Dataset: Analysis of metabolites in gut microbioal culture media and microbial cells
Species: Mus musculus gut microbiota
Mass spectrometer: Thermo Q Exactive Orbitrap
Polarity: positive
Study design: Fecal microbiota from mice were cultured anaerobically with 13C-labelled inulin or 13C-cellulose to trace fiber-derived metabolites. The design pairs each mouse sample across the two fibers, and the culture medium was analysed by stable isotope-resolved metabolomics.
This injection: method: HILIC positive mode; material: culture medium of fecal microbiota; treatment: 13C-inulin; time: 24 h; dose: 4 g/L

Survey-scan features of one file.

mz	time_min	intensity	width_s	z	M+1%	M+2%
181.1222	2.23	1.4e6	9	-	-	-
579.6060	2.23	1.4e6	17	-	-	-
253.1796	2.23	1.4e6	11	-	-	-
223.1690	2.23	1.4e6	10	-	-	-
179.1066	2.23	1.4e6	11	-	-	-
415.3564	2.23	1.3e6	7	-	-	-
342.2016	2.23	1.3e6	9	-	-	-
175.0754	2.23	1.3e6	9	-	-	-
239.1387	2.23	1.3e6	17	-	-	-
167.1066	2.23	1.3e6	11	-	-	-
133.1013	2.23	1.3e6	10	-	-	-
490.4247	2.23	1.2e6	10	-	-	-
219.1741	2.23	1.2e6	7	-	-	-
153.0910	2.23	1.2e6	13	-	-	-
155.1066	2.23	1.2e6	16	-	-	-
200.1280	2.23	1.2e6	9	-	-	-
140.0706	2.23	1.1e6	14	-	-	-
169.0859	2.23	1.1e6	13	-	-	-
111.0808	2.23	1.1e6	11	-	-	-
197.1535	2.23	1.1e6	10	-	-	-
153.1274	2.23	1.1e6	9	-	-	-
239.1640	2.23	1.1e6	10	-	-	-
227.1276	2.23	1.1e6	13	-	-	-
205.0858	2.23	1.1e6	10	-	-	-
127.1119	2.23	1.0e6	7	-	-	-
115.0756	2.23	1.0e6	16	-	-	-
135.1169	2.23	1.0e6	10	-	-	-
171.1015	2.23	1.0e6	11	-	-	-
193.1223	2.23	1.0e6	11	-	-	-
558.3391	2.23	9.8e5	6	-	-	-
197.1171	2.23	9.7e5	6	-	-	-
415.2925	2.23	9.7e5	6	-	-	-
466.3882	2.23	9.7e5	13	-	-	-
230.1750	2.23	9.6e5	9	-	-	-
145.1012	2.23	9.5e5	16	-	-	-
141.0910	2.23	9.4e5	14	-	-	-
139.1117	2.23	9.3e5	16	-	-	-
107.0859	2.23	9.3e5	16	-	-	-
207.1379	2.23	9.2e5	11	-	-	-
185.1171	2.23	9.2e5	10	-	-	-
